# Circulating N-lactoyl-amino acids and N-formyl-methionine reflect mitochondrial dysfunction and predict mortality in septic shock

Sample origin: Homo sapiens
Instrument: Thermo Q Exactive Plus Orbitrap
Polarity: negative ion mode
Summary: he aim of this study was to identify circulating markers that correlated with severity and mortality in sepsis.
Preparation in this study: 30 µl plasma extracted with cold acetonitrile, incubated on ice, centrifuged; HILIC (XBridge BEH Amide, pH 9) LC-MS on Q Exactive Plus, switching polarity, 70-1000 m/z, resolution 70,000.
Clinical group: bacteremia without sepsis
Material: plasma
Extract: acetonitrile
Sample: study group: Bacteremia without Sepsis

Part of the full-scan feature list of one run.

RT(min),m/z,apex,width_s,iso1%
3.71,838.005,5.0e4,24,-
3.71,335.152,4.7e4,11,-
3.71,91.967,4.4e4,21,-
3.71,126.056,4.4e4,7,-
3.71,203.050,4.4e4,6,-
3.71,314.644,3.6e4,9,-
3.73,129.056,7.0e5,22,9
3.73,311.071,6.6e5,6,-
3.73,182.028,6.2e5,5,-
3.73,129.019,5.8e5,6,-
3.73,103.005,4.7e5,10,-
3.73,139.017,3.6e5,5,-
3.73,286.115,3.5e5,9,30
3.73,131.035,3.3e5,15,-
3.73,116.035,3.1e5,17,-
3.73,144.067,2.9e5,6,-
3.73,222.077,2.9e5,5,-
3.73,128.035,2.8e5,14,-
3.73,145.051,2.7e5,11,-
3.73,158.082,2.6e5,7,-
3.73,240.984,2.4e5,5,-
3.73,188.093,2.2e5,5,-
3.73,163.007,1.7e5,7,-
3.73,99.045,1.5e5,6,-
3.73,167.108,1.5e5,6,-
3.73,196.029,1.5e5,6,-
3.73,119.045,1.3e5,14,-
3.73,159.066,1.2e5,14,-
3.73,143.035,1.2e5,7,-
3.73,105.019,1.2e5,15,-
3.73,173.082,1.1e5,11,-
3.73,257.176,1.1e5,7,-
3.73,167.066,1.1e5,7,-
3.73,167.046,1.1e5,6,-
3.73,393.156,9.8e4,6,-
3.73,310.660,8.6e4,10,-
3.73,112.015,8.3e4,32,-
3.73,312.629,8.2e4,5,-
3.73,361.151,7.9e4,7,-
3.73,108.920,7.4e4,29,-
3.73,200.039,7.3e4,9,-
3.73,108.029,6.9e4,12,-
3.73,269.176,6.9e4,6,-
3.73,121.033,5.4e4,5,-
3.73,201.113,5.3e4,11,-
3.73,322.660,5.2e4,7,-
3.73,277.096,4.5e4,25,-
3.73,269.212,4.4e4,17,-
3.73,168.989,3.8e4,6,-
3.73,180.990,3.4e4,7,-
3.73,112.004,3.0e4,21,-
3.75,207.014,7.1e5,7,-
3.75,105.053,6.4e5,5,-
3.75,252.063,5.0e5,5,-
3.75,183.139,4.4e5,5,-
3.75,237.025,4.2e5,5,-
3.75,142.051,4.2e5,7,-
3.75,93.997,4.0e5,5,-
3.75,147.066,3.9e5,5,-
3.75,88.004,3.3e5,20,-
3.75,101.028,3.3e5,5,-
3.75,144.030,3.1e5,6,-
3.75,85.030,3.1e5,6,-
3.75,101.058,2.8e5,5,-
3.75,217.086,2.8e5,5,-
3.75,132.055,2.7e5,5,-
3.75,128.040,2.4e5,7,-
3.75,72.993,2.2e5,17,-
3.75,79.957,2.2e5,5,-
3.75,137.001,2.1e5,5,-
3.75,202.109,2.0e5,6,-
3.75,161.082,1.9e5,5,-
3.75,255.160,1.8e5,9,-
3.75,220.115,1.8e5,5,-
3.75,231.992,1.7e5,6,-
3.75,229.089,1.7e5,5,-
3.75,108.046,1.6e5,5,-
3.75,234.081,1.6e5,6,-
3.75,206.017,1.6e5,7,-
3.75,253.083,1.6e5,6,-
3.75,84.009,1.5e5,6,-
3.75,210.033,1.5e5,6,-
3.75,145.014,1.3e5,6,-
3.75,157.087,1.2e5,28,-
3.75,186.114,1.1e5,6,-
3.75,228.043,1.1e5,5,-
3.75,137.987,1.1e5,7,-
3.75,106.981,9.6e4,5,-
3.75,275.095,8.5e4,7,-
3.75,159.030,7.6e4,14,-
3.75,865.265,7.3e4,5,-
3.75,359.135,7.3e4,9,-
3.75,182.950,7.0e4,6,-
3.75,118.970,5.6e4,64,-
3.75,211.098,5.4e4,5,-
3.75,201.035,4.5e4,14,-
3.75,231.068,4.5e4,6,-
3.75,194.989,3.9e4,16,-
3.75,156.067,3.7e4,35,-
3.77,213.058,4.2e5,6,-
3.77,251.021,4.2e5,7,-
3.77,249.061,3.7e5,7,-
3.77,101.027,2.9e5,6,-
3.77,284.991,2.7e5,7,-
3.77,101.021,2.5e5,6,-
3.77,328.998,2.3e5,9,-
3.77,195.033,2.2e5,7,-
3.77,250.025,1.9e5,7,-
3.77,180.034,1.7e5,5,-
3.77,231.050,1.7e5,6,-
3.77,303.002,1.6e5,10,-
3.77,337.058,1.4e5,7,-
3.77,143.071,1.2e5,34,-
3.77,297.028,1.1e5,7,-
3.77,266.104,1.1e5,5,-
3.77,111.045,1.0e5,6,-
3.77,316.660,9.8e4,14,-
3.77,122.025,9.8e4,41,-
3.77,271.626,9.4e4,6,-
3.77,101.029,9.1e4,5,-
3.77,254.040,8.7e4,7,-
3.77,101.020,8.6e4,7,-
3.77,247.100,8.2e4,5,-
3.77,141.031,7.9e4,36,-
3.77,303.652,7.9e4,12,-
3.77,283.995,7.7e4,5,-
3.77,287.124,7.6e4,7,-
3.77,252.080,7.5e4,5,-
3.77,336.062,7.0e4,5,-
3.77,132.946,7.0e4,20,-
3.77,295.808,5.7e4,7,-
3.77,158.046,5.0e4,6,-
3.77,113.061,4.6e4,19,-
3.77,395.128,4.5e4,7,-
3.77,97.030,3.9e4,15,-
3.79,233.084,6.9e5,6,9
3.79,128.047,3.9e5,6,-
3.79,230.997,3.2e5,5,-
3.79,597.365,2.2e5,7,36
3.79,100.004,2.1e5,10,-
3.79,243.160,1.9e5,7,-
3.79,345.156,1.7e5,7,-
3.79,232.088,1.6e5,6,-
3.79,406.976,1.5e5,9,-
3.79,253.145,1.5e5,9,-
3.79,305.055,1.4e5,9,-
3.79,236.103,1.4e5,5,-
3.79,500.279,1.2e5,6,-
3.79,248.064,1.0e5,17,-
3.79,143.131,1.0e5,6,-
3.79,328.002,9.9e4,10,-
3.79,290.644,8.9e4,7,-
3.79,301.637,8.4e4,11,-
3.79,164.023,8.0e4,5,-
3.79,327.163,7.5e4,5,-
3.79,262.014,6.8e4,5,-
3.79,110.036,5.6e4,20,-
3.79,288.010,5.2e4,5,-
3.79,227.202,4.9e4,11,-
3.79,479.229,4.8e4,5,-
3.79,139.038,4.2e4,5,-
3.81,216.981,2.5e5,6,-
3.81,312.074,1.2e5,10,-
3.81,325.166,1.1e5,7,-
3.81,289.189,8.6e4,6,-
3.81,277.145,8.3e4,9,-
3.81,187.121,6.5e4,5,-
3.81,595.349,6.3e4,5,-
3.81,130.087,5.4e4,10,-
3.81,128.892,4.5e4,8,-
3.83,224.028,4.5e5,7,-
3.83,144.013,3.9e5,6,-
3.83,217.108,3.0e5,7,-
3.83,300.629,1.6e5,7,-
3.83,197.046,1.5e5,14,-
3.83,344.157,1.4e5,19,46
3.83,229.120,1.2e5,6,-
3.83,181.072,1.2e5,6,-
3.83,539.250,1.2e5,5,-
3.83,147.047,1.1e5,8,-
3.83,227.104,1.0e5,6,-
3.83,430.115,9.6e4,6,-
3.83,157.027,7.7e4,10,-
3.83,227.021,7.6e4,7,-
3.83,315.652,7.2e4,11,-
3.83,244.041,6.6e4,5,-
3.83,226.023,6.6e4,9,-
3.83,157.051,5.5e4,30,-
3.83,473.276,5.4e4,9,-
3.83,96.960,4.9e4,13,-
3.83,130.889,4.6e4,24,-
3.83,159.024,4.1e4,6,-
3.83,300.968,3.8e4,14,-
3.85,334.660,6.1e5,6,29
3.85,664.157,5.9e5,8,31
3.85,700.134,4.3e5,6,32
3.85,213.017,3.8e5,9,-
3.85,220.971,3.0e5,16,-
3.85,210.932,2.9e5,9,-
3.85,219.037,2.8e5,9,-
3.85,242.044,2.1e5,7,-
3.85,312.909,2.0e5,10,22
3.85,309.652,1.8e5,11,28
3.85,246.992,1.8e5,6,-
3.85,509.276,1.8e5,6,-
3.85,289.637,1.6e5,9,-
3.85,262.039,1.5e5,6,-
3.85,234.931,1.4e5,9,-
3.85,220.062,1.4e5,9,-
3.85,169.834,1.3e5,16,-
3.85,235.069,1.1e5,8,-
3.85,221.035,1.1e5,9,-
3.85,596.308,1.1e5,5,-
3.85,229.083,1.0e5,5,-
3.85,179.056,7.9e4,6,-
3.85,121.051,6.7e4,8,-
3.85,92.899,5.8e4,9,-
3.85,144.103,5.8e4,5,-
3.85,279.039,5.6e4,14,-
3.85,278.938,5.6e4,37,-
3.85,311.912,4.9e4,6,-
3.85,183.016,3.9e4,15,-
3.85,122.976,3.0e4,16,-
3.87,135.895,5.8e5,17,-
3.87,345.165,5.7e5,6,38
3.87,252.942,5.2e5,11,-
3.87,160.936,4.8e5,6,-
3.87,511.292,4.8e5,6,31
3.87,193.035,3.2e5,6,-
3.87,174.964,2.6e5,15,-
3.87,132.900,2.5e5,16,-
3.87,113.024,2.3e5,17,-
3.87,254.939,2.0e5,14,-
3.87,137.892,1.9e5,23,-
3.87,298.043,1.9e5,6,-
3.87,238.913,1.7e5,6,-
3.87,159.939,1.4e5,6,-
3.87,251.945,1.4e5,11,-
3.87,215.015,1.3e5,9,-
3.87,332.077,1.3e5,6,-
3.87,222.968,1.2e5,15,-
3.87,176.961,1.1e5,14,-
3.87,303.050,1.1e5,6,-
3.87,267.124,1.0e5,10,-
3.87,166.984,1.0e5,16,-
3.87,253.942,1.0e5,13,-
3.87,537.235,9.5e4,5,-
3.87,117.929,8.8e4,8,-
3.87,92.925,7.6e4,14,-
3.87,209.934,7.4e4,9,-
3.87,92.931,7.2e4,9,-
3.87,296.100,7.2e4,6,-
3.87,173.968,6.9e4,16,-
3.87,308.644,6.9e4,10,-
3.87,236.928,6.6e4,11,-
3.87,584.344,6.4e4,5,-
3.87,363.154,6.2e4,5,-
3.87,691.338,5.9e4,5,-
3.87,200.951,4.9e4,10,-
3.87,303.136,4.4e4,6,-
3.87,157.062,4.3e4,25,-
3.87,192.911,4.3e4,10,-
3.87,280.937,4.0e4,24,-
3.87,301.052,3.3e4,11,-
3.87,175.965,3.0e4,9,-
3.90,627.375,7.1e5,6,39
3.90,162.843,6.8e5,13,-
3.90,696.220,3.5e5,8,29
3.90,308.078,2.8e5,5,-
3.90,267.074,2.5e5,8,-
3.90,154.881,2.2e5,14,-
3.90,118.918,2.1e5,29,-
3.90,175.025,2.0e5,17,-
3.90,195.906,1.8e5,10,-
3.90,225.113,1.6e5,8,-
3.90,333.652,1.6e5,5,-
3.90,305.044,1.3e5,5,-
3.90,371.105,1.3e5,24,-
3.90,167.837,1.2e5,18,-
3.90,702.240,1.2e5,8,-
3.90,171.114,1.1e5,8,-
3.90,168.832,9.6e4,14,-
3.90,296.644,8.6e4,11,-
3.90,298.166,8.0e4,8,-
3.90,291.084,8.0e4,9,-
3.90,161.842,8.0e4,13,-
3.90,283.636,7.7e4,5,-
3.90,222.991,7.6e4,10,-
3.90,321.634,6.6e4,6,-
3.90,356.916,6.2e4,11,-
3.90,552.133,5.6e4,9,-
3.90,124.040,5.4e4,21,-
3.90,93.035,5.3e4,15,-
3.90,156.044,5.2e4,10,-
3.90,316.890,5.1e4,9,-
3.90,112.896,4.8e4,13,-
3.90,516.156,4.0e4,8,-
3.90,88.041,3.6e4,29,-
3.90,123.020,3.5e4,34,-
3.92,87.045,6.6e5,6,-
3.92,164.840,6.6e5,13,-
3.92,150.887,5.9e5,15,-
3.92,201.027,5.5e5,16,10
3.92,241.145,5.4e5,6,15
3.92,276.978,4.9e5,13,-
3.92,251.129,4.5e5,9,14
3.92,158.021,4.2e5,14,-
3.92,115.015,3.5e5,18,-
3.92,166.835,3.0e5,11,-
3.92,98.949,2.3e5,19,-
3.92,229.089,2.2e5,5,-
3.92,343.995,2.0e5,13,-
3.92,311.517,1.8e5,5,-
3.92,561.248,1.5e5,5,-
3.92,200.987,1.5e5,14,-
3.92,302.644,1.4e5,10,30
3.92,299.046,1.4e5,14,-
3.92,186.077,1.3e5,13,-
3.92,157.037,1.2e5,15,-
3.92,140.913,1.2e5,22,-
3.92,480.214,9.7e4,5,-
3.92,128.999,9.6e4,8,-
3.92,277.978,8.7e4,13,-
3.92,173.057,8.1e4,13,-
3.92,272.100,7.9e4,5,-
3.92,355.105,7.6e4,6,-
3.92,171.832,7.2e4,15,-
3.92,624.041,7.2e4,9,-
3.92,566.333,6.9e4,6,-
3.92,159.845,6.6e4,15,-
3.92,155.046,6.3e4,17,-
3.92,224.819,5.9e4,9,-
3.92,225.063,5.9e4,9,-
3.92,363.049,5.8e4,5,-
3.92,130.996,5.5e4,5,-
3.92,265.038,5.5e4,9,-
3.92,444.674,5.3e4,8,-
3.92,163.840,5.2e4,11,-
3.92,199.007,4.7e4,10,-
3.92,288.770,4.7e4,14,-
3.92,373.102,4.7e4,15,-
3.92,324.945,4.4e4,6,-
3.92,138.890,4.3e4,14,-
3.94,268.801,6.1e5,13,-
3.94,152.884,5.8e5,15,-
3.94,210.843,4.1e5,13,-
3.94,208.845,3.1e5,11,-
3.94,98.967,3.0e5,19,-
3.94,212.840,2.0e5,11,-
3.94,278.975,1.7e5,13,-
3.94,272.795,1.5e5,11,-
3.94,269.051,1.3e5,8,-
3.94,286.772,1.2e5,13,-
3.94,261.089,1.2e5,5,-
3.94,476.183,9.8e4,18,36
3.94,170.833,9.8e4,15,-
3.94,112.040,8.9e4,25,-
3.94,226.817,8.2e4,13,-
3.94,100.946,8.1e4,15,-
3.94,357.681,7.8e4,5,-
3.94,384.718,7.7e4,9,-
3.94,156.030,7.5e4,5,-
3.94,214.837,5.3e4,9,-
3.94,228.813,5.2e4,10,-
3.94,114.031,5.1e4,15,-
3.94,165.838,5.0e4,13,-
3.94,237.004,5.0e4,11,-
3.94,402.690,4.5e4,5,-
3.94,255.056,4.5e4,13,-
3.94,400.692,4.4e4,6,-
3.94,388.713,4.1e4,6,-
3.94,199.011,3.8e4,11,-
3.94,135.971,3.4e4,11,-
3.96,160.062,5.2e5,6,-
3.96,330.919,5.2e5,11,26
3.96,201.054,4.9e5,8,-
3.96,229.145,3.8e5,6,-
3.96,129.019,3.8e5,9,-
3.96,266.804,3.5e5,13,-
3.96,325.081,2.2e5,8,-
3.96,284.775,1.8e5,14,-
3.96,203.051,1.7e5,8,-
3.96,227.129,1.5e5,8,-
3.96,328.757,1.3e5,11,-
3.96,329.923,1.3e5,11,-
3.96,273.092,1.3e5,8,-
3.96,275.982,1.1e5,13,-
3.96,215.068,1.0e5,9,-
3.96,282.778,9.4e4,14,-
3.96,386.716,7.2e4,10,-
3.96,342.734,6.8e4,10,-
3.96,168.836,6.6e4,19,-
3.96,184.062,6.6e4,5,-
3.96,172.830,5.6e4,14,-
3.96,168.858,5.6e4,13,-
3.96,166.861,5.4e4,13,-
3.96,442.677,4.7e4,6,-
3.96,257.925,4.1e4,8,-
3.96,162.023,3.8e4,10,-
3.96,340.737,3.5e4,6,-
